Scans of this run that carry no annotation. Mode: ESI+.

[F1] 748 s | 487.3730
	[487.374, 100]
	[333.211, 15]
	[447.323, 13]
	[383.748, 12]
	[327.247, 11]
	[339.094, 11]
	[420.800, 11]
	[137.103, 10]
	[355.702, 10]
	[454.160, 10]
	[149.139, 10]
	[245.986, 10]
	[208.114, 10]
	[368.700, 10]
	[417.264, 10]
	[480.364, 10]
	[219.183, 9]
	[289.178, 9]

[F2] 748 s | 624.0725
	[622.069, 100]
	[540.041, 13]
	[478.019, 6]
	[558.051, 4]

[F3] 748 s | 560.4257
	[560.425, 100]
	[333.210, 22]
	[557.469, 20]
	[558.480, 10]
	[177.122, 9]
	[175.146, 6]
	[289.178, 6]
	[554.453, 6]
	[421.260, 5]
	[133.094, 5]
	[333.246, 5]
	[313.213, 5]
	[248.932, 4]
	[179.167, 4]
	[334.214, 4]
	[557.664, 4]
	[145.091, 4]
	[128.990, 4]

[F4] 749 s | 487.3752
	[487.377, 100]
	[402.726, 13]
	[151.135, 11]
	[353.855, 10]
	[181.090, 10]
	[485.724, 9]
	[333.130, 9]
	[459.837, 8]
	[366.711, 8]
	[418.767, 8]
	[351.224, 8]
	[175.042, 8]
	[203.133, 8]
	[384.721, 8]
	[246.085, 8]
	[184.017, 7]
	[278.869, 7]
	[288.815, 7]

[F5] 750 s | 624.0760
	[622.074, 100]
	[540.044, 12]
	[558.055, 5]
	[478.024, 5]

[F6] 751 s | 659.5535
	[659.554, 100]
	[285.844, 5]
	[616.237, 5]
	[531.572, 4]
	[404.760, 4]
	[656.514, 4]
	[331.251, 4]
	[374.271, 4]
	[389.957, 4]
	[117.991, 4]
	[165.107, 4]
	[399.927, 4]
	[438.280, 3]
	[456.065, 3]
	[158.981, 3]
	[328.871, 3]
	[602.742, 3]
	[325.136, 3]

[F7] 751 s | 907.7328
	[907.737, 100]
	[694.326, 3]
	[118.101, 3]
	[307.016, 3]
	[258.272, 2]
	[729.161, 2]
	[302.345, 2]
	[113.138, 2]
	[905.173, 2]
	[234.199, 2]
	[420.740, 2]
	[189.004, 2]
	[233.160, 2]
	[276.105, 2]
	[530.679, 2]
	[622.074, 2]
	[219.177, 2]
	[546.168, 2]

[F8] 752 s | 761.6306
	[761.630, 100]
	[184.086, 62]
	[185.088, 7]
	[125.009, 5]
	[208.153, 3]
	[438.763, 3]
	[557.224, 3]
	[112.050, 3]
	[128.070, 3]
	[177.129, 3]
	[375.322, 3]
	[691.992, 3]
	[759.533, 3]
	[360.358, 3]
	[619.647, 3]
	[490.433, 3]
	[442.912, 3]
	[351.288, 2]

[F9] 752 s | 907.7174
	[907.717, 100]
	[214.236, 2]
	[284.828, 2]
	[661.450, 2]
	[126.904, 2]
	[285.289, 2]
	[198.237, 1]
	[810.954, 1]
	[306.002, 1]
	[502.519, 1]
	[181.009, 1]
	[454.223, 1]
	[112.128, 1]
	[364.328, 1]
	[366.147, 1]
	[579.934, 1]
	[249.224, 1]
	[352.814, 1]

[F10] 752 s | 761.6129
	[761.615, 100]
	[184.083, 47]
	[621.555, 3]
	[201.058, 3]
	[302.848, 3]
	[321.267, 3]
	[526.236, 3]
	[252.287, 3]
	[460.349, 3]
	[435.027, 3]
	[336.960, 2]
	[667.502, 2]
	[435.878, 2]
	[185.087, 2]
	[54.984, 2]
	[285.825, 2]
	[295.141, 2]
	[577.530, 2]

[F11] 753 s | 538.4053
	[538.404, 100]
	[289.177, 8]
	[333.202, 7]
	[215.136, 7]
	[188.113, 5]
	[345.202, 5]
	[505.355, 5]
	[102.073, 5]
	[261.909, 5]
	[427.329, 5]
	[294.991, 4]
	[518.789, 4]
	[303.865, 4]
	[117.095, 4]
	[118.984, 4]
	[118.949, 4]
	[223.112, 4]
	[288.790, 4]

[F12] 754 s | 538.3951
	[538.394, 100]
	[289.171, 10]
	[377.222, 9]
	[333.197, 6]
	[536.346, 6]
	[287.054, 6]
	[302.963, 5]
	[245.144, 5]
	[440.480, 5]
	[457.325, 4]
	[470.706, 4]
	[233.962, 4]
	[334.204, 4]
	[257.149, 4]
	[102.069, 4]
	[199.103, 4]
	[302.285, 4]
	[432.118, 4]

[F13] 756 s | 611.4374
	[611.439, 100]
	[377.224, 13]
	[333.195, 11]
	[273.140, 8]
	[178.124, 8]
	[364.317, 8]
	[273.170, 8]
	[332.883, 8]
	[414.300, 8]
	[574.026, 8]
	[211.084, 7]
	[300.850, 7]
	[329.246, 7]
	[219.122, 7]
	[371.248, 7]
	[393.317, 7]
	[398.764, 7]
	[234.945, 7]

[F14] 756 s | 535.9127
	[377.222, 100]
	[289.169, 68]
	[385.270, 50]
	[389.257, 50]
	[431.114, 50]
	[487.337, 48]
	[219.019, 47]
	[317.315, 46]
	[371.252, 46]
	[115.969, 45]
	[124.049, 45]
	[447.305, 44]
	[310.991, 44]
	[506.342, 44]
	[268.962, 43]
	[257.252, 42]
	[288.981, 42]
	[161.118, 42]

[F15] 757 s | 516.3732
	[516.373, 100]
	[133.087, 18]
	[389.271, 14]
	[239.918, 13]
	[142.949, 12]
	[309.914, 11]
	[335.210, 11]
	[276.923, 11]
	[425.202, 11]
	[435.726, 11]
	[331.204, 11]
	[376.068, 11]
	[436.150, 11]
	[389.211, 10]
	[273.201, 10]
	[348.748, 10]
	[392.058, 10]
	[444.337, 10]

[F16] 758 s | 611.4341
	[611.437, 100]
	[169.197, 25]
	[333.188, 24]
	[389.261, 16]
	[316.383, 15]
	[177.167, 14]
	[162.924, 14]
	[115.079, 14]
	[273.070, 14]
	[372.254, 14]
	[159.098, 14]
	[223.060, 14]
	[319.033, 13]
	[245.190, 13]
	[301.150, 12]
	[447.291, 12]
	[604.995, 12]
	[312.889, 12]

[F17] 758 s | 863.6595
	[863.659, 100]
	[860.723, 4]
	[560.907, 3]
	[242.273, 3]
	[186.079, 3]
	[605.562, 3]
	[635.954, 3]
	[275.978, 3]
	[427.747, 3]
	[539.414, 3]
	[384.869, 2]
	[408.743, 2]
	[835.760, 2]
	[860.181, 2]
	[599.517, 2]
	[658.579, 2]
	[394.076, 2]
	[603.543, 2]

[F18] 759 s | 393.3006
	[393.298, 100]
	[174.991, 35]
	[143.002, 21]
	[349.182, 21]
	[207.074, 20]
	[173.012, 19]
	[185.017, 18]
	[170.993, 18]
	[313.168, 18]
	[184.988, 17]
	[189.010, 17]
	[167.036, 16]
	[184.891, 15]
	[149.025, 15]
	[116.977, 14]
	[112.989, 14]
	[156.983, 12]
	[181.055, 12]

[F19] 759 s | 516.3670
	[516.368, 100]
	[333.188, 19]
	[506.336, 10]
	[351.265, 9]
	[505.336, 7]
	[396.993, 7]
	[152.963, 7]
	[177.117, 6]
	[475.259, 6]
	[158.988, 6]
	[207.023, 6]
	[217.116, 6]
	[443.295, 6]
	[468.906, 6]
	[399.285, 6]
	[229.008, 5]
	[249.794, 5]
	[129.091, 5]

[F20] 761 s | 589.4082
	[589.407, 100]
	[586.045, 22]
	[289.163, 13]
	[563.383, 10]
	[457.309, 10]
	[167.064, 9]
	[144.077, 9]
	[306.897, 8]
	[333.194, 8]
	[429.285, 8]
	[587.435, 8]
	[251.071, 8]
	[586.349, 7]
	[290.930, 7]
	[255.160, 7]
	[418.249, 7]
	[329.182, 7]
	[412.008, 7]

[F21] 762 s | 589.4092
	[589.409, 100]
	[333.184, 7]
	[385.264, 6]
	[563.364, 6]
	[315.171, 6]
	[133.089, 6]
	[349.030, 6]
	[292.923, 6]
	[505.336, 6]
	[469.805, 5]
	[389.223, 5]
	[198.149, 5]
	[289.196, 5]
	[421.246, 5]
	[308.223, 5]
	[390.206, 5]
	[373.958, 5]
	[118.092, 5]

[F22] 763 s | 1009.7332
	[1009.730, 100]
	[313.304, 9]
	[274.106, 9]
	[285.094, 8]
	[474.738, 8]
	[204.088, 8]
	[285.816, 8]
	[389.911, 8]
	[467.395, 8]
	[257.244, 8]
	[394.008, 7]
	[190.891, 7]
	[505.678, 7]
	[553.888, 7]
	[362.803, 7]
	[666.258, 7]
	[393.290, 6]
	[747.479, 6]

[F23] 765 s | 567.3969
	[567.392, 100]
	[333.180, 9]
	[184.889, 9]
	[377.212, 8]
	[133.086, 8]
	[289.156, 7]
	[301.271, 6]
	[377.310, 6]
	[456.293, 6]
	[172.000, 6]
	[233.227, 6]
	[399.265, 5]
	[371.839, 5]
	[367.010, 5]
	[326.982, 5]
	[425.102, 5]
	[523.447, 5]
	[165.020, 5]

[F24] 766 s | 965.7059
	[965.706, 100]
	[190.908, 4]
	[204.091, 4]
	[407.172, 3]
	[351.258, 3]
	[427.166, 3]
	[147.123, 3]
	[284.814, 3]
	[191.903, 3]
	[182.868, 3]
	[554.618, 3]
	[258.250, 3]
	[701.415, 3]
	[307.257, 3]
	[403.339, 3]
	[350.811, 3]
	[308.928, 3]
	[515.280, 3]

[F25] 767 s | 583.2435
	[583.243, 100]
	[558.013, 2]
	[216.893, 2]
	[412.153, 2]
	[558.135, 2]
	[245.981, 2]
	[327.959, 2]
	[190.097, 2]
	[163.910, 2]
	[475.988, 2]
	[476.060, 2]
	[133.087, 2]
	[300.961, 2]
	[234.128, 2]
	[395.378, 1]
	[419.176, 1]
	[165.157, 1]
	[184.896, 1]

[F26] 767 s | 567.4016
	[567.399, 100]
	[331.209, 12]
	[347.208, 12]
	[444.138, 11]
	[564.379, 11]
	[505.334, 11]
	[240.880, 10]
	[289.163, 10]
	[433.244, 10]
	[100.891, 10]
	[372.260, 9]
	[261.903, 9]
	[473.137, 9]
	[226.945, 9]
	[117.091, 9]
	[213.107, 9]
	[289.987, 9]
	[181.000, 9]

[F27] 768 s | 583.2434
	[583.244, 100]
	[558.018, 7]
	[53.920, 3]
	[184.920, 3]
	[259.883, 3]
	[290.993, 3]
	[531.862, 3]
	[357.367, 3]
	[482.025, 3]
	[147.045, 3]
	[501.752, 3]
	[580.393, 3]
	[201.097, 3]
	[294.009, 3]
	[393.970, 3]
	[523.465, 3]
	[246.069, 3]
	[563.534, 3]

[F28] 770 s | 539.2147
	[539.216, 100]
	[536.602, 6]
	[218.209, 5]
	[232.131, 4]
	[211.236, 4]
	[287.150, 4]
	[270.212, 4]
	[415.075, 4]
	[480.119, 4]
	[311.006, 4]
	[210.887, 4]
	[289.144, 4]
	[301.299, 4]
	[211.948, 4]
	[264.192, 4]
	[293.899, 3]
	[481.265, 3]
	[103.000, 3]

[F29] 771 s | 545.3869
	[545.388, 100]
	[505.340, 15]
	[494.010, 13]
	[543.380, 10]
	[542.215, 8]
	[269.827, 8]
	[515.947, 7]
	[299.253, 7]
	[168.113, 7]
	[535.770, 7]
	[137.970, 7]
	[221.151, 6]
	[429.292, 6]
	[280.966, 6]
	[416.692, 6]
	[276.797, 6]
	[383.687, 6]
	[423.778, 6]

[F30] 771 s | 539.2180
	[539.218, 100]
	[310.995, 6]
	[185.890, 5]
	[383.252, 4]
	[264.273, 4]
	[536.614, 4]
	[536.416, 4]
	[267.957, 3]
	[177.125, 3]
	[354.817, 3]
	[535.468, 3]
	[131.009, 3]
	[338.069, 3]
	[191.017, 3]
	[441.136, 3]
	[473.103, 3]
	[183.050, 3]
	[184.892, 3]

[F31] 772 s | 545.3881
	[545.387, 100]
	[543.478, 8]
	[542.221, 7]
	[389.258, 7]
	[229.122, 6]
	[487.338, 6]
	[301.169, 5]
	[166.094, 5]
	[169.200, 5]
	[177.115, 5]
	[341.319, 5]
	[358.345, 5]
	[189.071, 5]
	[333.195, 5]
	[107.087, 5]
	[356.958, 5]
	[227.132, 5]
	[388.347, 5]

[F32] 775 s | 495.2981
	[495.299, 100]
	[493.226, 12]
	[124.997, 11]
	[137.097, 11]
	[260.949, 11]
	[130.156, 11]
	[154.001, 10]
	[381.018, 10]
	[389.707, 10]
	[378.078, 10]
	[115.966, 10]
	[159.084, 10]
	[249.107, 9]
	[403.231, 9]
	[405.714, 9]
	[280.325, 9]
	[254.927, 9]
	[284.969, 9]

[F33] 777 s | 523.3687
	[523.370, 100]
	[68.944, 19]
	[469.284, 17]
	[505.021, 17]
	[505.339, 17]
	[187.022, 17]
	[162.050, 16]
	[114.062, 16]
	[259.074, 16]
	[451.069, 16]
	[169.923, 15]
	[221.151, 15]
	[346.783, 15]
	[175.034, 15]
	[185.913, 15]
	[239.073, 15]
	[326.048, 15]
	[98.986, 14]

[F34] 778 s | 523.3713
	[523.368, 100]
	[482.283, 16]
	[134.033, 15]
	[481.283, 14]
	[219.881, 14]
	[86.891, 14]
	[439.176, 13]
	[325.008, 13]
	[274.979, 13]
	[393.121, 13]
	[109.101, 12]
	[481.802, 12]
	[440.839, 12]
	[275.157, 11]
	[321.245, 11]
	[331.743, 11]
	[186.069, 11]
	[279.895, 11]

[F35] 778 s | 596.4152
	[596.417, 100]
	[433.227, 15]
	[171.018, 13]
	[289.172, 13]
	[138.911, 13]
	[213.994, 12]
	[383.283, 12]
	[142.949, 12]
	[343.202, 11]
	[117.096, 11]
	[409.768, 11]
	[498.365, 11]
	[430.183, 10]
	[333.181, 10]
	[346.191, 10]
	[398.757, 10]
	[179.979, 9]
	[315.196, 9]

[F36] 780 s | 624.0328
	[622.029, 100]
	[540.005, 15]
	[477.988, 7]
	[558.015, 5]
	[393.969, 4]
	[475.991, 4]

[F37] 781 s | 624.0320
	[622.029, 100]
	[540.005, 13]
	[477.988, 5]
	[558.015, 4]

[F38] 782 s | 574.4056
	[574.403, 100]
	[133.087, 31]
	[232.916, 21]
	[215.891, 19]
	[191.997, 19]
	[202.105, 18]
	[184.082, 17]
	[275.879, 16]
	[165.092, 16]
	[545.448, 16]
	[271.218, 16]
	[158.962, 16]
	[387.736, 16]
	[352.750, 15]
	[178.874, 15]
	[259.953, 15]
	[572.029, 15]
	[238.895, 14]

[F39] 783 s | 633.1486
	[633.147, 100]
	[357.063, 18]
	[223.064, 14]
	[286.003, 14]
	[225.057, 14]
	[300.056, 13]
	[287.011, 12]
	[288.007, 11]
	[359.067, 10]
	[227.045, 10]
	[356.070, 9]
	[184.884, 8]
	[355.069, 8]
	[301.063, 8]
	[222.107, 8]
	[285.006, 8]
	[268.988, 8]
	[175.137, 7]

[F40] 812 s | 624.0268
	[622.023, 100]
	[539.999, 14]
	[477.983, 6]
	[558.011, 5]

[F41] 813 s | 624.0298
	[622.026, 100]
	[540.001, 11]
	[477.986, 5]
	[558.011, 4]

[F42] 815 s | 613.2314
	[613.231, 100]
	[158.964, 5]
	[184.888, 5]
	[121.031, 4]
	[69.008, 3]
	[175.066, 3]
	[451.859, 3]
	[147.053, 3]
	[445.149, 3]
	[344.245, 3]
	[320.836, 3]
	[189.094, 3]
	[610.402, 3]
	[315.186, 3]
	[170.795, 3]
	[276.944, 3]
	[611.434, 3]
	[195.050, 3]

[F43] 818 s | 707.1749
	[707.175, 100]
	[357.068, 21]
	[223.067, 13]
	[282.052, 13]
	[359.065, 12]
	[358.074, 11]
	[281.059, 11]
	[356.068, 11]
	[355.064, 10]
	[225.058, 10]
	[301.054, 10]
	[209.027, 10]
	[359.031, 10]
	[343.016, 10]
	[361.025, 9]
	[371.103, 9]
	[429.080, 8]
	[207.037, 8]

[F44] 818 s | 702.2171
	[355.073, 100]
	[285.013, 53]
	[371.102, 45]
	[356.073, 44]
	[429.093, 43]
	[357.070, 39]
	[267.000, 34]
	[299.067, 34]
	[341.019, 32]
	[225.048, 31]
	[300.062, 31]
	[281.053, 30]
	[372.104, 28]
	[223.067, 26]
	[359.033, 26]
	[301.061, 26]
	[430.097, 21]
	[358.074, 19]

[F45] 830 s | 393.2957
	[173.013, 100]
	[391.311, 78]
	[156.177, 72]
	[185.008, 68]
	[249.892, 64]
	[210.199, 63]
	[335.080, 63]
	[159.027, 61]
	[302.741, 61]
	[134.095, 60]
	[322.256, 58]
	[135.098, 58]
	[149.022, 57]
	[153.019, 57]
	[265.248, 56]
	[142.994, 55]
	[240.117, 54]
	[331.172, 54]

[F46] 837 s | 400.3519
	[400.351, 100]
	[177.008, 11]
	[184.891, 10]
	[349.004, 10]
	[117.966, 9]
	[359.189, 9]
	[301.183, 9]
	[310.962, 9]
	[212.911, 8]
	[215.040, 8]
	[338.987, 8]
	[103.987, 8]
	[164.991, 8]
	[241.996, 8]
	[315.797, 8]
	[362.917, 8]
	[398.224, 8]
	[212.074, 7]

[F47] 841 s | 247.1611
	[124.084, 100]
	[148.084, 76]
	[165.112, 36]
	[107.057, 20]
	[149.080, 13]
	[232.156, 13]
	[190.145, 13]
	[125.066, 12]
	[107.086, 12]
	[159.074, 11]
	[187.120, 11]
	[125.087, 10]
	[179.113, 9]
	[137.069, 8]
	[136.086, 8]
	[178.847, 8]
	[202.130, 8]
	[190.098, 7]

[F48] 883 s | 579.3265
	[579.327, 100]
	[255.043, 15]
	[287.228, 12]
	[190.898, 11]
	[98.006, 11]
	[327.208, 9]
	[240.890, 9]
	[357.005, 9]
	[146.906, 9]
	[266.816, 9]
	[474.144, 8]
	[161.017, 8]
	[215.959, 8]
	[217.063, 8]
	[183.016, 8]
	[369.220, 8]
	[577.336, 8]
	[521.378, 7]

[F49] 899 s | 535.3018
	[535.301, 100]
	[343.204, 26]
	[158.955, 16]
	[204.060, 16]
	[233.066, 15]
	[310.081, 14]
	[533.332, 13]
	[155.062, 13]
	[184.882, 13]
	[425.123, 13]
	[263.040, 13]
	[354.969, 13]
	[443.212, 13]
	[131.003, 12]
	[493.923, 12]
	[159.020, 12]
	[264.910, 12]
	[261.036, 12]

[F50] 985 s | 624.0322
	[622.029, 100]
	[540.005, 12]
	[477.989, 5]

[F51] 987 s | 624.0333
	[622.029, 100]
	[540.005, 11]
	[477.988, 5]
	[558.014, 5]

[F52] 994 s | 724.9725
	[701.961, 100]
	[703.959, 66]
	[711.959, 25]
	[683.947, 24]
	[702.042, 22]
	[487.254, 20]
	[582.016, 20]
	[681.951, 19]
	[229.120, 19]
	[129.106, 17]
	[685.950, 16]
	[702.966, 15]
	[427.458, 15]
	[638.651, 14]
	[85.063, 14]
	[702.084, 13]
	[724.975, 13]
	[684.959, 13]

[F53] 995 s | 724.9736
	[701.958, 100]
	[703.956, 50]
	[704.952, 33]
	[681.959, 31]
	[248.899, 30]
	[683.943, 29]
	[136.061, 25]
	[711.953, 23]
	[365.833, 19]
	[684.008, 19]
	[622.029, 18]
	[602.081, 16]
	[230.120, 16]
	[702.963, 16]
	[561.012, 16]
	[429.696, 15]
	[582.008, 15]
	[702.056, 15]

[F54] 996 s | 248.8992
	[115.959, 100]
	[124.089, 22]
	[133.971, 22]
	[113.963, 14]
	[172.112, 10]
	[174.903, 10]
	[140.919, 10]
	[187.090, 10]
	[148.084, 10]
	[227.957, 10]
	[156.983, 10]
	[176.928, 9]
	[120.042, 9]
	[190.090, 9]
	[216.914, 9]
	[113.905, 9]
	[97.988, 9]
	[149.980, 9]

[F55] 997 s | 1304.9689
	[701.959, 100]
	[703.956, 48]
	[683.941, 21]
	[702.960, 19]
	[622.020, 12]
	[1304.979, 12]
	[1217.328, 8]
	[685.928, 8]
	[292.090, 7]
	[550.357, 7]
	[187.142, 7]
	[704.969, 7]
	[602.022, 6]
	[1128.859, 6]
	[116.976, 6]
	[204.102, 6]
	[1276.318, 6]
	[852.895, 6]

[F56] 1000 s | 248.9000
	[115.960, 100]
	[131.976, 23]
	[192.911, 20]
	[133.968, 18]
	[97.001, 16]
	[124.084, 15]
	[226.894, 12]
	[144.882, 12]
	[149.068, 12]
	[239.900, 12]
	[176.972, 11]
	[187.866, 11]
	[224.935, 11]
	[206.055, 11]
	[219.875, 11]
	[165.114, 10]
	[175.021, 10]
	[180.910, 10]

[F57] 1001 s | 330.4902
	[208.882, 100]
	[190.873, 100]
	[172.861, 48]
	[202.873, 45]
	[236.876, 44]
	[191.875, 42]
	[226.893, 42]
	[246.862, 38]
	[200.866, 32]
	[238.896, 28]
	[264.870, 26]
	[254.890, 26]
	[282.881, 25]
	[190.899, 25]
	[169.920, 23]
	[128.869, 21]
	[292.833, 21]
	[213.886, 19]

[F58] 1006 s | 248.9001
	[115.958, 100]
	[133.971, 27]
	[167.919, 16]
	[124.084, 14]
	[175.919, 14]
	[210.916, 14]
	[205.117, 13]
	[139.887, 12]
	[167.952, 12]
	[113.961, 12]
	[127.007, 12]
	[152.971, 11]
	[168.947, 11]
	[174.871, 11]
	[211.946, 10]
	[131.928, 10]
	[231.872, 10]
	[216.920, 10]

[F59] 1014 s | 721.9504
	[701.960, 100]
	[702.965, 20]
	[711.962, 16]
	[517.144, 16]
	[617.942, 12]
	[602.029, 11]
	[622.040, 11]
	[681.974, 10]
	[641.636, 10]
	[555.450, 10]
	[357.852, 10]
	[185.146, 10]
	[474.833, 10]
	[174.900, 9]
	[261.919, 9]
	[264.871, 9]
	[336.793, 9]
	[501.693, 9]

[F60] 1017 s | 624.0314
	[622.029, 100]
	[540.004, 12]
	[477.986, 5]

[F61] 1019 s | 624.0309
	[622.029, 100]
	[540.004, 11]
	[477.988, 5]

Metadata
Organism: Homo sapiens
Mass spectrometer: maXis
Study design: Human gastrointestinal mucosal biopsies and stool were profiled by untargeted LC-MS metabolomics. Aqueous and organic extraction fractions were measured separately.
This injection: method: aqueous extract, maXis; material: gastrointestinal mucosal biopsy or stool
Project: Human dataset
Tags: Human, Gastrointestinal tract
